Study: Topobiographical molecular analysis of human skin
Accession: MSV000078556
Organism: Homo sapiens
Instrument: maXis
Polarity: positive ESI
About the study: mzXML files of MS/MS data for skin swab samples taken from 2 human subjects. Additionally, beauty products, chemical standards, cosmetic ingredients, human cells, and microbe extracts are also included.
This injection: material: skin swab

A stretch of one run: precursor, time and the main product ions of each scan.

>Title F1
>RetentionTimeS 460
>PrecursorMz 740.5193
 ProductMz   height %
=====================
  101.0612          7
  195.7996          6
  227.1445          6
  253.1413          6
  265.1596          6
  272.2697          5
  280.1600          6
  309.2760        100
  310.2778         23
  314.8668          6
  337.1059          7
  365.1290          8
  417.7459          6
  487.9592          6
  723.5219         17
  724.5337         15
  726.5248          8
  737.4031          6
//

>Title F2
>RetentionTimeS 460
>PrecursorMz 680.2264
 ProductMz   height %
=====================
  337.1015         42
  338.1051         15
  365.1327        100
  366.1354         30
  367.1393          6
//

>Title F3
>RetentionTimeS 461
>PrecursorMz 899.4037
 ProductMz   height %
=====================
  105.0304         19
  106.0368          7
  111.0418         22
  123.0396          7
  129.0538         10
  177.0876        100
  178.0903         18
  183.1012          7
  295.8341          7
  377.1925         51
  378.1955         13
  506.2300          6
  577.2968         33
  578.2957         19
  705.3431         12
  777.4157         12
  778.4086         14
  897.5323          6
//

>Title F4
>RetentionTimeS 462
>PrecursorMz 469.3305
 ProductMz   height %
=====================
   93.0692         28
  105.0338         30
  108.0557         31
  111.1192         31
  135.1118         30
  161.1119         30
  165.1621         32
  175.0139         28
  177.0963         28
  187.1044         31
  239.2315         31
  285.2814         32
  324.3137         28
  427.1956         42
  449.2250         31
  449.3807         32
  453.3371        100
  467.3727         28
//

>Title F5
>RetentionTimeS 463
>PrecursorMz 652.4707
 ProductMz   height %
=====================
  309.2770         20
  310.2790          7
  337.1020        100
  338.1051         27
  339.1113          4
  463.4225          4
  591.4438          5
  635.4755          9
  636.4709          5
//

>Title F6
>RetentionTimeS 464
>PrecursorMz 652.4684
 ProductMz   height %
=====================
  227.1287          6
  309.2762         12
  337.1014        100
  338.1045         24
  339.1072          5
  635.4573          4
  649.4487          5
//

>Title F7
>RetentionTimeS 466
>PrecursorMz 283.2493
 ProductMz   height %
=====================
   97.0983         19
  107.0845         20
  109.0993         22
  121.1007         42
  125.0944         38
  135.1144         48
  136.1184         19
  139.1102         27
  149.1293         53
  153.1256         39
  163.1464         30
  167.1422         19
  177.1598         34
  181.1591         31
  195.1716         27
  247.2406        100
  248.2460         25
  265.2493         63
//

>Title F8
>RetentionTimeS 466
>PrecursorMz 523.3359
 ProductMz   height %
=====================
   97.0956         11
  117.0886         10
  133.1070         13
  177.0938         11
  179.1066         14
  193.1215         10
  208.1743         11
  211.0938         16
  212.0968         16
  246.1365         14
  309.2752         30
  327.2024         16
  381.2365         12
  397.2591         11
  407.2436         14
  520.3692         12
  521.2108        100
  521.3416         45
//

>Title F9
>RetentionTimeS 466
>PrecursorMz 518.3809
 ProductMz   height %
=====================
  105.0318         19
  125.0952         12
  169.1075         13
  177.0878         63
  178.0945         20
  227.1278         63
  228.1328         38
  237.0485         14
  245.1362         98
  309.2735         51
  310.2803         21
  313.2714        100
  314.2773         23
  374.2503         13
  377.1971         20
  481.3441         15
  483.3658         42
  484.3725         44
//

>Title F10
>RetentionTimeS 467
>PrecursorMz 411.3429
 ProductMz   height %
=====================
  107.0845         42
  117.0778         40
  119.0859         40
  139.1112         51
  145.0976         43
  149.1270         43
  159.1145         42
  163.1041         51
  179.9885         42
  183.1093         45
  217.0769         42
  251.0434        100
  287.1988         42
  341.2498         42
  347.1107         51
  357.2139         42
  371.0954         43
  391.7819         57
//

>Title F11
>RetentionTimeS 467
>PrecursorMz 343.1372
 ProductMz   height %
=====================
  104.8720          5
  105.0314         46
  106.0352          5
  163.0737        100
  164.0757         12
  247.2419          5
  326.1100          5
//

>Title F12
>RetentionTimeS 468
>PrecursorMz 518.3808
 ProductMz   height %
=====================
   97.1006          7
  125.0935          8
  177.0886         28
  189.1093          8
  227.1248         75
  228.1251         12
  239.2330          6
  243.1185         10
  245.1348        100
  246.1395         25
  247.1396          5
  313.2708         54
  314.2724         10
  481.3463          7
  482.3515         14
  483.3618         25
  484.3640         15
  515.3763          6
//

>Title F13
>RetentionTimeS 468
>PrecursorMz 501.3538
 ProductMz   height %
=====================
   97.1022         14
  105.0297         12
  125.0925         26
  143.1096          9
  171.0999         10
  227.1251         64
  228.1297         13
  239.2354         12
  243.1216         15
  245.1358         85
  246.1391         26
  247.1377         10
  313.2710        100
  314.2782         15
  314.3733         10
  481.3506         22
  483.3655         62
  484.3648         28
//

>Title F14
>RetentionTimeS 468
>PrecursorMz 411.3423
 ProductMz   height %
=====================
  105.0309        100
  107.0454         41
  126.0506         49
  155.1396         55
  179.0669         39
  195.1048         43
  205.1192         73
  213.1637         41
  233.1527         45
  241.1866         39
  247.2389         39
  251.0415         41
  252.0533         49
  255.2112         80
  344.2239         43
  347.1159         51
  350.0804         51
  378.7098         49
//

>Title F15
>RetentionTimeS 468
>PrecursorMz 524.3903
 ProductMz   height %
=====================
  109.0978         33
  113.0565         26
  177.1115         26
  189.0432         26
  283.1719         50
  315.2955         28
  321.1245         28
  337.0832         29
  479.3872         86
  480.4061         37
  501.8338         28
  505.3550         29
  509.3979         32
  521.2158         84
  521.3441         95
  522.2197        100
  522.3428         82
  522.4077         32
//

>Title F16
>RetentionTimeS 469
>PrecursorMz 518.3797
 ProductMz   height %
=====================
  143.0145         14
  177.0897         33
  178.0932         14
  227.1266         80
  228.1269         11
  243.1201         24
  245.1368         89
  246.1393          9
  313.2686        100
  314.2780         20
  365.1372         14
  377.1964         21
  481.3480         44
  482.3518         28
  483.3663         66
  484.3701         37
  485.3787         10
  515.3459         10
//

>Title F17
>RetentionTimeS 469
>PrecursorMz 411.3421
 ProductMz   height %
=====================
   95.0902         35
  131.0797         32
  138.9847         39
  153.0763         39
  155.0827         37
  177.0847        100
  195.0937         32
  206.1970         37
  211.1540         32
  252.0416         37
  267.2737         35
  273.0333         32
  280.3000         35
  286.1352         50
  287.0203         32
  311.0719         39
  347.1145         32
  393.2000         37
//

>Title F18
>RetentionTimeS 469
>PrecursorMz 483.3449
 ProductMz   height %
=====================
  112.0860         18
  124.0763         18
  125.0937         27
  141.1110         44
  171.1033         27
  178.1157         16
  189.1091         18
  190.1162         17
  227.1245         30
  228.1298         17
  239.1469         22
  239.2306        100
  251.2344         20
  267.1440         17
  325.2741         21
  436.3773         18
  469.3738         20
  481.3445         32
//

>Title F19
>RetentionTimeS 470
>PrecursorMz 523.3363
 ProductMz   height %
=====================
   93.0693         14
  151.0073         10
  177.1027         10
  183.1148         12
  208.0568         12
  227.1234         11
  245.1457         20
  283.1703         11
  313.2849         10
  315.2792         10
  479.3954         15
  485.3672         16
  486.3737         11
  507.3672         14
  507.4177         11
  521.1044         12
  521.2122        100
  521.3455         64
//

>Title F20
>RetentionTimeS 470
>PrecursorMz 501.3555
 ProductMz   height %
=====================
   97.0996          6
  107.0846          7
  117.0714          6
  125.0956         12
  133.0859          5
  177.0883          8
  227.1251         78
  228.1325          9
  245.1353         36
  246.1377          9
  313.2716         37
  314.2707          8
  463.3885          6
  481.3483          9
  482.3455          5
  483.3636        100
  484.3672         18
  485.3665         10
//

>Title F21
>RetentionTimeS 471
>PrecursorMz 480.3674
 ProductMz   height %
=====================
  105.0717         30
  123.1214         43
  125.0970         97
  134.0900         36
  143.1110         36
  171.0989         30
  177.0850         32
  189.1089         62
  227.1262        100
  237.1037         32
  239.1428         64
  239.2325         43
  435.3665         87
  436.3732         36
  437.3500         32
  461.3664         38
  463.3892         32
  465.3701         32
//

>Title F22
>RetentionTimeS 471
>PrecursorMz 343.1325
 ProductMz   height %
=====================
  105.0323         44
  106.0348          7
  120.0828          4
  159.0770          4
  162.9341          8
  163.0733        100
  164.0772         16
  165.0728          4
  223.1294          5
//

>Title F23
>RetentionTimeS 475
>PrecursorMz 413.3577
 ProductMz   height %
=====================
   95.0864         13
  105.0717         12
  111.1109          7
  131.0865         11
  137.1332          7
  145.0976          6
  148.1212          6
  159.1172         10
  177.0891         17
  177.1591          6
  191.1264          7
  231.1690         18
  248.2434          6
  272.1452          6
  273.0267          7
  395.3632         33
  396.3723         23
  411.3618        100
//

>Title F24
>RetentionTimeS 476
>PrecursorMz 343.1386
 ProductMz   height %
=====================
  105.0322         38
  163.0733        100
  164.0765         19
  308.8108          4
  327.0767          6
//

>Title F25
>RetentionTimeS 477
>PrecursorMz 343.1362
 ProductMz   height %
=====================
   97.0995          4
  105.0317         48
  106.0371          5
  139.0737          4
  149.0906          4
  157.9530          4
  163.0731        100
  164.0764         17
  209.1824          4
  240.2273          4
  267.2672          6
  281.6930          7
  300.2896          4
  310.2448          4
  328.0661          5
  341.1779          6
  341.2621          6
//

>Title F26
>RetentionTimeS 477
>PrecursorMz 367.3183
 ProductMz   height %
=====================
  365.1335        100
//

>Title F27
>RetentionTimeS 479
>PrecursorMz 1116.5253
 ProductMz   height %
=====================
  105.0304         30
  111.0385         22
  177.0889        100
  201.1101         20
  255.1539         17
  377.1941         40
  378.2004         28
  399.1814         16
  402.2199         16
  545.2356         29
  546.2395         20
  599.2812         31
  745.3372         55
  799.3700         20
  799.3923         22
  799.4040         16
  945.4460         21
  999.4799         14
//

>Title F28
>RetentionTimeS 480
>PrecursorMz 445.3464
 ProductMz   height %
=====================
  107.0853         36
  109.0998         38
  110.1009         38
  147.1186         38
  159.1144         36
  161.1346         64
  169.0997         41
  186.1376         38
  189.1579         36
  203.1421         38
  341.2387         41
  391.3301         50
  409.3382         56
  410.3582         50
  427.3518        100
  428.3519         50
  443.2738         45
  443.3384         59
//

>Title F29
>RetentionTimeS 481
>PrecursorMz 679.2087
 ProductMz   height %
=====================
  337.1024         75
  338.1040         13
  339.1075          5
  365.1335        100
  366.1366         30
//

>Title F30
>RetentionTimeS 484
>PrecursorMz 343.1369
 ProductMz   height %
=====================
  105.0317         38
  106.0364          4
  107.0804          4
  141.0880          5
  163.0732        100
  164.0783          8
  255.2080          5
  261.1883          5
  267.1177          5
  304.2126          4
  311.2261          4
  320.0387          4
  341.2628         11
//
